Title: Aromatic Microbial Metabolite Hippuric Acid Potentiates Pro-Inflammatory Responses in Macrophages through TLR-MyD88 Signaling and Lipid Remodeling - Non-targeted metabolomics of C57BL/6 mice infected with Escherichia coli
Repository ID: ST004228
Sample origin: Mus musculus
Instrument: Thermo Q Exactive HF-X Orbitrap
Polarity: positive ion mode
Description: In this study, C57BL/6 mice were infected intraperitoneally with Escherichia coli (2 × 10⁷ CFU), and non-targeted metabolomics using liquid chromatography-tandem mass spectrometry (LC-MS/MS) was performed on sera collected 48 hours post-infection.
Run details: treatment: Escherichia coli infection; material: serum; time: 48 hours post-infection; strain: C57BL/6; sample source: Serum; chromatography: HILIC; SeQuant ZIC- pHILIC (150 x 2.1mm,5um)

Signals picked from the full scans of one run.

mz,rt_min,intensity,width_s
214.091,13.55,4.3e6,303
323.077,13.55,1.2e6,15
195.123,13.55,1.2e6,31
118.080,13.55,1.2e6,81
129.103,13.55,1.1e6,11
90.095,13.55,9.1e5,10
112.087,13.55,7.1e5,63
124.087,13.55,7.0e5,6
239.107,13.55,4.5e5,25
345.059,13.55,4.4e5,16
102.092,13.55,4.3e5,24
521.024,13.55,3.8e5,14
169.095,13.55,3.7e5,12
536.167,13.55,3.2e5,370
521.011,13.55,2.8e5,12
358.201,13.57,1.5e6,10
137.104,13.57,1.3e6,9
234.078,13.57,3.6e5,29
83.061,13.59,8.8e5,126
164.085,13.59,3.7e5,75
59.061,13.61,5.7e6,18
61.040,13.62,1.7e6,19
675.006,13.62,4.5e5,18
171.113,13.64,4.5e6,14
124.087,13.64,5.1e5,12
157.074,13.64,3.9e5,84
109.102,13.66,9.4e5,357
91.055,13.68,1.6e6,19
149.060,13.68,3.4e5,375
118.087,13.72,6.0e6,15
114.092,13.72,4.4e6,15
198.954,13.72,3.1e6,21
172.134,13.76,2.7e6,45
161.080,13.76,2.4e6,16
135.102,13.79,4.0e6,10
147.113,13.81,3.4e6,6
114.092,13.85,4.3e6,12
185.128,13.85,3.5e6,5
176.123,13.87,6.6e6,6
118.087,13.87,5.8e6,10
